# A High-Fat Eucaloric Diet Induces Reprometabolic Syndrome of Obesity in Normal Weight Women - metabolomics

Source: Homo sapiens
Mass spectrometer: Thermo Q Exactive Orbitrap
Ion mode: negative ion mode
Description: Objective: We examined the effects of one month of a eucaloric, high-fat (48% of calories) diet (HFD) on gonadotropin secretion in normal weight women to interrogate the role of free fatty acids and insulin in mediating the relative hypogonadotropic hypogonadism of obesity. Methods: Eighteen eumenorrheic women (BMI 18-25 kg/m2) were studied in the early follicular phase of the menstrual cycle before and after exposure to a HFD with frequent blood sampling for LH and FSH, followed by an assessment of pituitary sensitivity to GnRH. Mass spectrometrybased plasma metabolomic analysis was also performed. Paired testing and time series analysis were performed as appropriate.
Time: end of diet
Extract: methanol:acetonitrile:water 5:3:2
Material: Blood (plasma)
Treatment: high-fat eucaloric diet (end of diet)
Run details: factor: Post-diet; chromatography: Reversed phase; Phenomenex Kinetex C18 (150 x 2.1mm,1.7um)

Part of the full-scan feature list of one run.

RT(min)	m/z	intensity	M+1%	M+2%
0.08	94.979	3.2e6	-	-
0.13	116.927	7.5e6	0	3
0.40	94.979	3.6e6	-	-
0.48	348.001	5.3e7	-	-
0.48	173.496	2.5e7	-	-
0.48	344.006	1.0e7	6	1
0.48	96.959	2.1e6	-	-
0.48	696.012	1.8e6	-	-
0.48	697.011	1.7e6	49	25
0.48	695.014	9.1e5	-	-
0.48	640.094	5.7e5	-	-
0.48	171.498	1.0e7	11	-
0.48	342.998	1.5e6	-	-
0.49	512.522	5.7e5	-	-
0.49	172.997	7.1e7	-	-
0.49	347.003	5.3e7	-	-
0.49	173.995	2.7e7	11	-
0.49	348.998	2.0e7	13	14
0.49	174.994	3.6e6	11	-
0.49	258.016	2.6e6	6	36
0.49	503.036	2.1e6	49	-
0.49	677.041	1.9e6	65	43
0.49	302.006	1.9e6	-	-
0.49	175.993	1.4e6	-	-
0.49	352.997	1.2e6	-	-
0.49	338.017	1.0e6	35	-
0.49	331.027	9.3e5	-	-
0.49	513.021	7.6e5	45	-
0.49	304.001	6.9e5	-	-
0.49	365.004	6.8e5	-	-
0.49	339.015	5.7e5	-	-
0.49	668.054	5.6e5	76	-
0.50	329.532	2.5e6	-	-
0.50	284.033	2.3e6	-	-
0.50	494.049	1.9e6	32	-
0.50	143.081	2.1e6	13	-
0.50	86.023	9.3e5	-	-
0.51	164.011	5.0e8	11	-
0.51	329.031	7.5e7	10	2
0.51	166.007	1.1e7	10	-
0.51	173.499	4.4e6	-	-
0.51	165.009	3.3e6	20	-
0.51	164.509	2.8e6	-	-
0.51	168.005	9.7e5	21	-
0.51	116.034	7.7e5	-	-
0.51	183.516	7.5e5	-	-
0.51	130.032	6.7e5	-	-
0.51	291.084	2.5e8	11	2
0.51	145.037	5.6e7	2	-
0.51	156.022	3.5e7	12	-
0.51	191.019	1.8e7	6	-
0.51	313.053	1.8e7	16	14
0.51	123.042	1.5e7	-	-
0.51	96.959	1.4e7	-	-
0.51	261.073	6.1e6	9	-
0.51	145.539	5.6e6	-	-
0.51	389.051	5.5e6	13	3
0.51	157.021	5.4e6	10	-
0.51	233.078	3.7e6	8	-
0.51	132.029	3.6e6	-	-
0.51	215.067	3.3e6	7	-
0.51	621.122	2.9e6	20	7
0.51	659.069	2.8e6	24	-
0.51	289.068	2.7e6	8	55
0.51	201.088	2.4e6	7	-
0.51	319.008	2.4e6	7	34
0.51	96.968	2.4e6	-	-
0.51	158.105	2.3e6	8	-
0.51	114.055	2.3e6	6	-
0.51	353.011	2.1e6	12	-
0.51	123.543	1.6e6	-	-
0.51	187.072	1.5e6	-	-
0.51	333.024	1.4e6	-	-
0.51	636.086	1.4e6	27	-
0.51	272.065	1.1e6	-	-
0.51	202.095	1.0e6	-	-
0.51	583.175	1.0e6	24	-
0.51	264.952	1.0e6	-	-
0.51	351.998	8.9e5	-	-
0.51	639.095	8.1e5	-	-
0.51	176.001	7.3e5	-	-
0.51	98.954	6.9e5	-	-
0.51	426.997	6.9e5	-	-
0.51	245.078	6.7e5	-	-
0.51	72.771	6.6e5	-	-
0.51	111.007	6.1e5	-	-
0.51	105.018	6.0e5	-	-
0.51	88.039	6.0e5	-	-
0.51	184.985	5.9e5	-	-
0.51	158.045	5.8e5	-	-
0.51	89.023	5.8e5	-	-
0.52	173.008	7.5e5	-	-
0.52	112.936	5.9e5	-	-
0.52	672.064	6.0e5	24	41
0.53	643.091	7.5e5	-	-
0.53	96.968	1.2e7	-	-
0.54	134.893	3.4e6	-	-
0.54	144.869	8.7e5	-	-
0.54	216.981	7.1e5	-	-
0.54	87.007	5.8e5	-	-
0.54	427.008	1.9e6	10	-
0.54	146.866	9.9e5	-	-
0.54	411.031	5.5e5	18	-
0.55	343.995	1.4e8	12	2
0.55	96.968	1.9e7	-	-
0.55	342.000	9.3e6	9	-
0.55	132.945	5.3e6	-	-
0.55	134.942	1.7e6	-	-
0.55	78.958	1.5e6	-	-
0.55	130.956	9.7e5	-	-
0.55	203.067	8.6e5	-	-
0.55	477.949	6.8e5	17	37
0.55	199.969	5.7e5	-	-
0.56	379.972	1.1e7	12	30
0.56	89.023	4.4e6	-	-
0.56	146.045	3.4e6	6	-
0.56	195.976	1.9e6	-	-
0.56	140.975	1.7e6	-	-
0.56	142.972	1.7e6	-	-
0.56	70.945	1.5e6	-	-
0.56	193.978	1.3e6	-	-
0.56	72.942	1.2e6	-	-
0.56	87.971	1.1e6	-	-
0.56	359.990	1.1e6	14	-
0.56	80.973	9.6e5	-	-
0.56	197.973	8.5e5	-	-
0.56	89.968	7.7e5	-	-
0.56	370.079	6.9e5	17	-
0.56	377.976	6.5e5	13	-
0.56	78.917	5.6e5	-	-
0.56	301.983	5.5e5	-	-
0.58	103.039	1.4e7	6	1
0.58	128.034	3.2e6	5	-
0.58	197.807	1.4e6	-	-
0.58	160.841	1.0e6	-	-
0.58	195.810	1.0e6	-	-
0.58	162.838	9.7e5	-	-
0.58	199.804	7.1e5	-	-
0.58	288.998	6.3e5	-	-
0.58	183.015	3.6e6	6	-
0.58	153.868	2.8e6	-	-
0.58	155.865	1.8e6	-	-
0.58	101.023	1.4e6	-	-
0.58	92.927	1.4e6	-	-
0.58	94.924	8.9e5	-	-
0.58	289.996	6.8e5	-	-
0.58	162.842	6.8e5	-	-
0.58	130.888	6.8e5	15	42
0.58	128.891	6.7e5	-	-
0.58	164.839	6.1e5	-	-
0.59	87.007	3.0e6	3	2
0.59	135.029	1.4e6	5	15
0.59	202.997	1.1e6	-	-
0.59	168.018	8.9e5	-	-
0.59	174.839	6.1e5	-	-
0.59	437.931	5.7e5	12	55
0.59	89.023	6.3e7	4	1
0.59	167.020	5.3e7	6	1
0.59	335.050	2.2e6	-	-
0.59	243.968	2.0e6	-	-
0.60	134.893	1.0e7	-	-
0.60	83.024	4.4e6	3	-
0.60	136.890	3.1e6	-	-
0.60	175.072	1.4e6	6	-
0.60	98.023	1.4e6	3	-
0.60	171.946	1.3e6	-	-
0.60	135.894	1.1e6	7	27
0.60	75.007	1.0e6	-	-
0.60	68.013	9.2e5	-	-
0.60	113.034	8.3e5	-	-
0.60	72.992	8.3e5	-	-
0.60	109.039	7.8e5	-	-
0.60	141.016	7.4e5	-	-
0.60	92.024	6.2e5	-	-
0.60	99.019	6.0e5	-	-
0.60	106.040	5.8e5	-	-
0.60	89.023	8.1e7	3	1
0.60	197.031	1.1e7	6	-
0.60	326.089	7.9e6	15	-
0.60	115.039	7.2e6	5	-
0.60	117.054	6.9e6	6	-
0.62	239.017	1.2e6	7	9
0.62	246.008	1.8e6	9	5
0.63	71.012	5.8e5	-	-
0.63	230.013	1.7e7	8	4
0.63	124.006	8.5e6	2	5
0.63	104.034	2.4e6	3	-
0.63	131.045	2.4e6	4	-
0.63	74.023	2.1e6	3	-
0.63	127.050	1.5e6	5	6
0.63	128.034	6.2e5	8	-
0.63	432.059	5.7e5	19	-
0.64	145.061	3.4e7	6	1
0.64	88.039	2.4e6	4	-
0.64	179.055	4.0e7	7	1
0.64	129.054	1.5e7	5	1
0.64	215.032	1.2e7	7	34
0.64	325.126	9.2e6	12	2
0.64	225.061	7.5e6	8	4
0.64	119.034	6.0e6	5	-
